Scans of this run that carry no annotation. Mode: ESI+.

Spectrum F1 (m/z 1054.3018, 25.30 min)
peaks <- data.frame(mz_values = c(97.0550, 125.0001, 149.0456, 167.0562, 184.0742, 185.0776, 221.0857, 225.0441, 233.9485, 235.9933, 239.0963, 248.7797, 267.2076, 281.0521, 283.0263, 285.0117, 299.0634, 341.0186, 344.9779, 345.0790, 355.0712, 359.0305, 369.2520, 400.9833, 415.0392, 418.9937, 429.0895, 515.3871, 605.6008, 607.3039, 619.5220, 658.5524, 691.6328, 734.5322, 743.7186, 749.7322),
  intensity_values = c(4, 4, 37, 27, 100, 12, 34, 39, 4, 6, 41, 4, 4, 22, 5, 21, 59, 14, 13, 4, 62, 50, 4, 7, 22, 9, 7, 5, 7, 5, 5, 4, 6, 5, 6, 4))

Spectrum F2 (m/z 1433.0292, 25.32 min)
peaks <- data.frame(mz_values = c(571.4121, 689.4886, 822.5175, 823.6082, 831.6587, 836.9946, 839.5936, 840.7837, 841.4294, 849.8795, 850.8987, 853.7216, 854.4744, 857.6122, 858.5673, 865.6010, 866.6194, 867.4244, 871.5720, 872.5151, 879.6331, 884.6125, 885.3018, 1107.8512, 1192.5432, 1365.0770, 1388.6411),
  intensity_values = c(14, 45, 32, 20, 19, 38, 62, 37, 6, 8, 6, 12, 25, 36, 67, 30, 33, 32, 100, 63, 32, 25, 18, 19, 10, 13, 15))

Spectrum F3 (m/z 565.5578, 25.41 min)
peaks <- data.frame(mz_values = c(113.0450, 127.1336, 139.0767, 141.1777, 151.1691, 169.2214, 183.2174, 197.1755, 211.2094, 225.2309, 235.2730, 239.2209, 252.1103, 253.2530, 257.2776, 263.2257, 265.0824, 266.1595, 267.3166, 278.2848, 282.3515, 291.3135, 297.3685, 299.3751, 307.7454, 309.2574, 310.2707, 313.0802, 414.9624, 426.3297, 497.4802, 507.4454, 534.7493, 535.4979, 547.5300, 548.5547),
  intensity_values = c(8, 6, 3, 12, 6, 18, 17, 11, 4, 4, 4, 16, 5, 21, 5, 3, 3, 3, 6, 3, 5, 26, 36, 21, 3, 100, 11, 3, 2, 2, 4, 3, 4, 4, 22, 4))

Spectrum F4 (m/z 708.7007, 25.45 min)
peaks <- data.frame(mz_values = c(184.1210, 295.3584, 313.3254, 339.3520, 350.4125, 353.0082, 358.3876, 359.4068, 412.5067, 438.4949, 462.8248, 469.5227, 539.6763, 549.7384, 568.4460, 579.3427, 582.6293, 589.6860, 607.5583, 621.6659, 632.7276, 634.6016, 649.3942, 650.5790, 651.5234, 652.6055, 663.4849, 664.7274, 667.3474, 672.6967, 675.6832, 676.7807, 689.5499, 690.7073, 691.6276, 708.7087),
  intensity_values = c(6, 4, 4, 4, 11, 6, 13, 6, 6, 3, 3, 3, 4, 5, 4, 10, 7, 7, 6, 3, 100, 5, 18, 63, 5, 9, 6, 6, 4, 11, 7, 8, 7, 10, 9, 76))

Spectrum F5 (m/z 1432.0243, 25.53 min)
peaks <- data.frame(mz_values = c(373.9080, 580.5969, 605.8147, 813.7675, 829.4225, 839.5579, 851.5996, 852.6559, 853.6234, 855.6331, 857.6077, 871.6763, 879.6960, 880.7324, 885.5496, 897.5874, 1178.0786, 1369.1525, 1413.5493, 1414.2671),
  intensity_values = c(64, 38, 23, 16, 17, 100, 31, 54, 23, 7, 50, 67, 18, 5, 38, 9, 14, 21, 14, 5))

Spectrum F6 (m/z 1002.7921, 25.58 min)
peaks <- data.frame(mz_values = c(373.0956, 400.4904, 452.5474, 476.3801, 504.3698, 522.2730, 579.6977, 656.8904, 657.6847, 665.3641, 692.7585, 707.4519, 720.5604, 727.5549, 733.8747, 738.6588, 746.7072, 748.7283, 764.3666, 766.7211, 820.0028, 869.7902, 870.6002, 911.2886, 912.9331, 920.7469, 934.7601, 941.8944, 943.0791, 953.8948, 959.0637, 983.7978, 984.8261, 985.5211, 986.1487, 986.8904),
  intensity_values = c(5, 13, 11, 23, 26, 11, 6, 11, 11, 5, 5, 6, 20, 7, 6, 80, 7, 7, 5, 38, 13, 11, 6, 5, 12, 10, 13, 5, 5, 4, 7, 100, 94, 5, 8, 8))

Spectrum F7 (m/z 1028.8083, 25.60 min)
peaks <- data.frame(mz_values = c(440.4540, 443.2794, 446.3682, 480.4388, 504.4741, 506.4250, 522.4411, 554.5662, 591.6790, 606.7560, 634.3444, 682.7469, 690.6564, 722.6901, 746.7896, 764.0452, 764.7121, 792.7684, 844.8958, 845.8867, 887.9039, 888.7054, 915.1369, 946.8027, 947.6455, 967.0278, 967.9790, 968.8782, 969.9226, 983.0912, 986.3381, 998.9764, 1010.2195, 1011.1738, 1012.0347, 1013.1774),
  intensity_values = c(2, 3, 3, 9, 37, 3, 8, 4, 3, 3, 4, 5, 5, 4, 24, 8, 100, 4, 9, 20, 2, 2, 7, 12, 5, 2, 19, 60, 20, 10, 2, 10, 5, 5, 7, 5))

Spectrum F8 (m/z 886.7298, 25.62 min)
peaks <- data.frame(mz_values = c(184.0528, 622.5492, 826.7670, 868.6718, 869.8143),
  intensity_values = c(100, 4, 2, 13, 6))

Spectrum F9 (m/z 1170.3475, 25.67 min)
peaks <- data.frame(mz_values = c(246.1643, 364.2036, 387.2653, 512.7191, 544.3659, 566.4109, 582.4451, 588.7771, 600.1848, 603.6044, 613.4634, 632.7685, 689.7566, 806.9423, 829.7258, 833.8231, 837.7604, 880.5266, 900.7862, 919.6943, 970.9355, 993.0068, 1030.8618, 1051.9602, 1052.8503, 1090.1072, 1111.1746, 1112.1832, 1113.0399, 1118.1489, 1118.8646, 1127.3552, 1135.6898, 1153.2229, 1154.1107, 1155.2938),
  intensity_values = c(13, 34, 18, 25, 25, 90, 53, 32, 37, 12, 100, 28, 18, 92, 16, 26, 40, 37, 26, 71, 23, 26, 75, 40, 34, 24, 64, 11, 47, 40, 44, 37, 30, 68, 87, 41))

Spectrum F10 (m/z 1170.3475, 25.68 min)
peaks <- data.frame(mz_values = c(549.1332, 563.5157, 583.3669, 586.6570, 595.5043, 631.9340, 647.6271, 678.6775, 719.6235, 738.7082, 768.6255, 784.4920, 833.5623, 856.0960, 881.5172, 885.3424, 888.5776, 913.8327, 918.4354, 1001.2221, 1024.9266, 1025.9861, 1029.1086, 1052.9430, 1055.3241, 1085.5148, 1101.5874, 1110.0854, 1110.6979, 1124.2095, 1137.7004, 1139.3064, 1140.3330, 1150.9476, 1152.1704, 1153.1823),
  intensity_values = c(26, 19, 21, 28, 10, 9, 11, 13, 26, 20, 11, 22, 17, 25, 16, 20, 36, 14, 15, 24, 11, 89, 22, 30, 65, 20, 23, 24, 15, 10, 9, 28, 21, 29, 100, 42))

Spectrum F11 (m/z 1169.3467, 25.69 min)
peaks <- data.frame(mz_values = c(507.4369, 548.3739, 608.2787, 642.6033, 644.5020, 678.8660, 729.2232, 831.1077, 854.7459, 889.7545, 906.6954, 907.8975, 909.0680, 911.0909, 928.7798, 988.7196, 1024.8313, 1027.5748, 1028.7919, 1030.7313, 1046.0099, 1050.9333, 1053.0980, 1083.2185, 1086.6399, 1100.9969, 1102.0414, 1108.6953, 1109.6128, 1110.9246, 1111.7719, 1125.3190, 1132.9574, 1138.0114, 1151.1750, 1152.0026),
  intensity_values = c(29, 25, 18, 49, 20, 28, 20, 43, 24, 36, 34, 17, 25, 17, 25, 17, 100, 15, 27, 17, 16, 79, 26, 25, 48, 18, 72, 22, 26, 100, 16, 37, 23, 24, 49, 81))

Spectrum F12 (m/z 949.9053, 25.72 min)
peaks <- data.frame(mz_values = c(268.3049, 399.6743, 605.7288, 606.3641),
  intensity_values = c(3, 100, 83, 28))

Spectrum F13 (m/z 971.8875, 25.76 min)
peaks <- data.frame(mz_values = c(634.7437, 840.9858, 896.0035, 940.0440, 941.0372, 953.9876, 954.9943),
  intensity_values = c(2, 5, 3, 100, 37, 5, 3))

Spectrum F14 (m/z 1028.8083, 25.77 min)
peaks <- data.frame(mz_values = c(394.4374, 504.4070, 521.4378, 522.4484, 593.6400, 679.4980, 687.6808, 718.8951, 744.6010, 746.7902, 764.7968, 766.7118, 792.5995, 846.1688, 854.6350, 855.9811, 884.5681, 887.9555, 897.0150, 912.6109, 915.0577, 941.9605, 946.8607, 952.3962, 960.7302, 968.8690, 969.9524, 982.8990, 984.0848, 984.9712, 996.0013, 996.9874, 998.9937, 1010.1589, 1010.9846, 1011.9735),
  intensity_values = c(10, 40, 12, 15, 10, 37, 22, 13, 13, 18, 89, 20, 18, 19, 26, 19, 17, 28, 14, 12, 15, 25, 24, 33, 26, 72, 27, 12, 16, 17, 100, 79, 45, 27, 52, 20))

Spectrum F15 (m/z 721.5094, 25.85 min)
peaks <- data.frame(mz_values = c(93.0221, 182.0409, 184.0741, 185.0780, 244.2683, 249.7341, 272.0103, 394.3947, 419.1483, 437.2020, 439.0067, 460.6503, 514.7869, 565.1742, 572.3757, 578.6615),
  intensity_values = c(3, 5, 100, 14, 3, 3, 4, 3, 3, 7, 3, 3, 3, 4, 3, 3))

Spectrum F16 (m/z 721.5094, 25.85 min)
peaks <- data.frame(mz_values = c(184.0357, 185.0876, 240.2722, 312.3109, 364.4079, 366.3860, 382.4710, 397.2628, 435.9415, 437.1385, 437.9343, 463.4444, 464.9883, 466.2460, 566.2214, 575.4908, 576.4602, 580.9925, 595.5035, 597.5007, 623.6512, 632.6190, 635.5795, 638.9521, 639.6378, 641.7424, 648.1571, 660.7084, 661.8290, 663.2395, 678.8083, 684.8269, 689.9554, 702.6097, 703.6930, 704.7062),
  intensity_values = c(100, 14, 3, 4, 4, 4, 3, 20, 4, 8, 5, 3, 3, 4, 5, 3, 4, 3, 5, 5, 11, 3, 4, 3, 9, 3, 6, 10, 7, 17, 4, 6, 5, 12, 28, 4))

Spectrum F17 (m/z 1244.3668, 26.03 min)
peaks <- data.frame(mz_values = c(375.2081, 629.5638, 647.5976, 686.7371, 702.8643, 819.1003, 837.0937, 882.3465, 884.6567, 889.8683, 894.8599, 896.6109, 897.8196, 905.3030, 907.5381, 910.9933, 919.0055, 922.6353, 924.9512, 941.8391, 1008.0128, 1027.9087, 1028.7700, 1036.0670, 1039.0314, 1091.7017, 1162.5272, 1178.6154, 1186.4043, 1204.0425, 1205.0441, 1209.6008, 1214.6986, 1225.9342, 1227.0590, 1227.7013),
  intensity_values = c(8, 15, 12, 6, 22, 20, 5, 16, 7, 19, 19, 32, 56, 20, 24, 28, 10, 41, 17, 5, 29, 21, 18, 15, 13, 9, 30, 17, 10, 7, 19, 7, 13, 25, 100, 7))

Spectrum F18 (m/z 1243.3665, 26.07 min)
peaks <- data.frame(mz_values = c(263.1842, 579.6880, 596.3750, 718.6193, 797.9069, 803.4080, 837.6617, 864.5477, 896.2709, 896.9141, 904.5524, 905.5601, 906.6292, 914.4557, 923.9257, 948.6587, 974.7297, 980.8732, 988.9199, 1020.7310, 1034.9031, 1066.0701, 1099.8871, 1112.8790, 1126.9231, 1133.2086, 1154.0249, 1171.8527, 1176.4458, 1184.5367, 1185.9822, 1207.1425, 1208.1693, 1225.4546, 1226.2587, 1227.0438),
  intensity_values = c(9, 16, 11, 15, 14, 9, 9, 11, 18, 48, 23, 28, 23, 21, 21, 13, 28, 10, 9, 15, 13, 17, 24, 13, 14, 11, 19, 11, 40, 20, 16, 18, 16, 38, 100, 54))

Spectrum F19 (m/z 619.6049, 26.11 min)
peaks <- data.frame(mz_values = c(155.2027, 169.1543, 225.2662, 266.2138, 268.3229, 269.3388, 280.3132, 281.2752, 307.3774, 321.3666, 351.4040, 363.3864, 369.4243, 379.4551, 537.2656, 559.3170, 600.5838, 601.6240),
  intensity_values = c(5, 4, 3, 2, 100, 23, 3, 9, 2, 5, 5, 3, 51, 5, 2, 5, 3, 19))

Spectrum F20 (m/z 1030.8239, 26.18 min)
peaks <- data.frame(mz_values = c(480.4377, 504.4894, 522.3840, 606.9918, 624.6949, 688.4514, 692.7582, 705.5936, 734.7940, 748.0094, 748.7796, 766.1070, 766.7780, 817.7620, 846.0831, 847.0753, 847.9760, 855.7547, 890.0913, 899.5018, 914.6231, 945.8232, 948.9849, 962.8915, 969.9805, 970.8742, 971.9284, 973.1376, 973.8024, 984.2240, 986.0377, 987.1918, 997.8996, 1012.1262, 1013.0269, 1014.7900),
  intensity_values = c(4, 27, 10, 4, 4, 4, 3, 5, 3, 7, 15, 10, 75, 4, 7, 7, 23, 5, 5, 3, 4, 3, 100, 33, 17, 37, 14, 12, 4, 6, 7, 4, 7, 14, 10, 5))

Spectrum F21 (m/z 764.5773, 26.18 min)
peaks <- data.frame(mz_values = c(184.0782, 268.2598, 465.5176, 467.4414, 491.4682, 493.4822, 495.5652, 497.6743, 507.4559, 519.5236, 521.4899, 547.6316, 549.5833, 575.7125, 603.6433, 623.6271, 640.6117, 663.6165, 673.8271, 682.8161, 703.0751, 705.7454, 729.8066, 745.6492, 746.6564, 747.7128, 748.6790),
  intensity_values = c(3, 2, 52, 5, 11, 100, 3, 8, 6, 41, 64, 34, 10, 25, 18, 3, 2, 3, 2, 3, 2, 3, 5, 54, 55, 30, 3))

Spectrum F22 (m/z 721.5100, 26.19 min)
peaks <- data.frame(mz_values = c(99.9969, 135.9068, 163.1709, 172.0993, 184.0743, 185.0078, 185.0770, 194.1187, 205.8663, 227.2749, 241.8655, 252.2049, 324.0131, 327.0384, 425.0500, 433.3244, 437.2071, 448.0438, 465.2368, 469.1969, 520.8324),
  intensity_values = c(4, 3, 3, 3, 100, 4, 15, 4, 4, 6, 4, 3, 7, 3, 3, 4, 10, 4, 4, 4, 4))

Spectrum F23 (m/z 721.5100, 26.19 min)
peaks <- data.frame(mz_values = c(184.0406, 185.1692, 336.4161, 338.3770, 364.4157, 373.1289, 397.3237, 415.3267, 432.4923, 437.2887, 463.3906, 464.7513, 465.3677, 468.4291, 469.3017, 538.7307, 582.6902, 591.4877, 595.3064, 597.5993, 601.4252, 611.5240, 618.4728, 623.7004, 633.5997, 636.6447, 639.2955, 656.0558, 658.7092, 661.1202, 661.7827, 663.7003, 678.0067, 702.7151, 703.5682, 704.5233),
  intensity_values = c(100, 8, 3, 6, 6, 3, 31, 5, 3, 21, 4, 3, 8, 3, 12, 3, 3, 4, 41, 6, 4, 6, 3, 4, 3, 3, 8, 4, 3, 7, 12, 6, 4, 13, 17, 9))

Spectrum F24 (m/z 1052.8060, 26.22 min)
peaks <- data.frame(mz_values = c(95.0861, 146.9825, 265.2545, 467.2545, 847.7573, 869.7393, 993.7323, 1052.8015),
  intensity_values = c(2, 100, 3, 6, 35, 91, 16, 7))

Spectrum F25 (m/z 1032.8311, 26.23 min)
peaks <- data.frame(mz_values = c(470.4117, 504.3456, 505.5081, 506.3198, 509.1639, 571.5631, 576.6823, 678.4474, 707.4846, 751.4482, 755.0484, 761.6595, 764.5739, 766.7258, 767.6251, 768.6558, 849.9102, 936.7075, 949.7001, 950.6724, 955.0688, 959.8079, 964.2452, 971.9948, 972.8488, 974.0854, 974.9123, 983.9081, 986.1305, 989.8104, 998.1505, 999.6906, 1001.8603, 1013.9167, 1014.9183, 1015.8157),
  intensity_values = c(7, 9, 27, 17, 8, 7, 5, 7, 7, 6, 6, 6, 6, 16, 28, 18, 9, 12, 9, 12, 6, 10, 9, 10, 19, 26, 53, 54, 6, 16, 6, 100, 5, 13, 33, 17))

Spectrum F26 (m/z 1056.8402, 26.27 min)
peaks <- data.frame(mz_values = c(480.3326, 504.3927, 508.3914, 552.0971, 715.5810, 722.5963, 745.6154, 774.6439, 792.7159, 803.6675, 804.6666, 820.8301, 857.2716, 872.8859, 873.8430, 882.8253, 906.7151, 911.8250, 936.9329, 938.8884, 971.5917, 974.8357, 985.8834, 988.7900, 994.3410, 995.1253, 996.2762, 996.9473, 997.8083, 998.8118, 999.6042, 1019.0642, 1027.0251, 1038.1229, 1038.8724, 1039.6644),
  intensity_values = c(19, 6, 6, 8, 5, 4, 4, 12, 43, 5, 28, 7, 5, 24, 17, 5, 7, 5, 4, 10, 7, 26, 4, 8, 6, 14, 76, 100, 87, 32, 4, 4, 7, 14, 25, 5))

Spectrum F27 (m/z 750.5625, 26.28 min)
peaks <- data.frame(mz_values = c(184.0614, 185.0490, 364.2967, 373.2430, 387.3807, 390.3719, 392.3774, 412.3022, 437.3547, 459.3311, 465.4991, 479.4529, 493.3994, 505.4258, 507.5158, 522.5905, 523.3642, 534.3572, 537.6848, 610.4846, 626.6417, 635.5441, 652.5600, 663.5551, 666.0079, 689.5011, 690.6336, 691.8924, 692.6367, 694.7342, 705.5110, 707.5928, 713.9870, 731.6898, 732.7531, 733.7403),
  intensity_values = c(33, 15, 64, 9, 29, 31, 16, 12, 14, 10, 23, 14, 8, 13, 11, 9, 8, 12, 8, 13, 62, 10, 11, 16, 10, 12, 23, 20, 75, 11, 8, 100, 9, 15, 95, 16))

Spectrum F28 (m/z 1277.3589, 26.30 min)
peaks <- data.frame(mz_values = c(267.0250, 268.0983, 281.0636, 282.1804, 295.2320, 325.0387, 326.9964, 341.0202, 342.0463, 343.0401, 355.1380, 356.0880, 357.1738, 369.2220, 414.9645, 416.0628, 417.1945, 429.1669, 430.0580, 431.0701, 446.0424, 503.0968, 504.2053, 505.1683, 577.0394, 610.8765, 1008.1614, 1021.3934, 1023.2253, 1133.0917, 1218.3120, 1220.2885, 1243.2050, 1244.1569, 1244.8108, 1261.0040),
  intensity_values = c(12, 4, 34, 16, 5, 11, 24, 22, 14, 11, 100, 49, 34, 4, 8, 4, 8, 82, 45, 20, 4, 40, 26, 27, 15, 5, 7, 4, 7, 5, 8, 10, 7, 12, 8, 17))

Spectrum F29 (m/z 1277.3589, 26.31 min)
peaks <- data.frame(mz_values = c(265.0536, 267.0780, 267.9428, 280.9978, 282.0977, 295.1369, 296.9475, 325.0881, 326.1761, 326.9752, 341.0664, 342.0825, 354.3133, 355.1277, 356.1468, 356.9275, 414.9663, 429.0613, 430.1051, 503.1749, 504.0746, 577.2800, 650.9310, 904.9581, 912.8165, 943.0844, 1037.5520, 1123.1534, 1144.7186, 1224.2104, 1226.1488, 1241.7875, 1243.2037, 1244.1743, 1259.0884, 1259.9840),
  intensity_values = c(6, 22, 5, 44, 26, 4, 4, 15, 13, 17, 65, 20, 5, 96, 44, 4, 4, 100, 51, 54, 32, 12, 5, 4, 9, 6, 6, 7, 4, 8, 8, 10, 14, 9, 4, 8))

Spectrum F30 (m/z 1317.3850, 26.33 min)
peaks <- data.frame(mz_values = c(686.1639, 739.6751, 740.5964, 796.7975, 983.5563, 984.7178, 1032.9241, 1063.1477, 1089.7772, 1225.9619, 1227.3822, 1256.7400, 1260.1459, 1268.9362, 1274.8154, 1299.3197, 1299.9760, 1301.1202, 1303.9634),
  intensity_values = c(12, 7, 10, 7, 3, 3, 20, 20, 6, 6, 16, 13, 11, 5, 13, 100, 12, 8, 15))

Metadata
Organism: Homo sapiens
Mass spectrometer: LTQ Orbitrap Velos
Study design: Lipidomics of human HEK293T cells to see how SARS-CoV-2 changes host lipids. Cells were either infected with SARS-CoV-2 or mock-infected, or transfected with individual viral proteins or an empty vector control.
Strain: HEK293T
Material: cells
Time: 48 h
Treatment: viral protein NSP5 C145A mutant plasmid
Data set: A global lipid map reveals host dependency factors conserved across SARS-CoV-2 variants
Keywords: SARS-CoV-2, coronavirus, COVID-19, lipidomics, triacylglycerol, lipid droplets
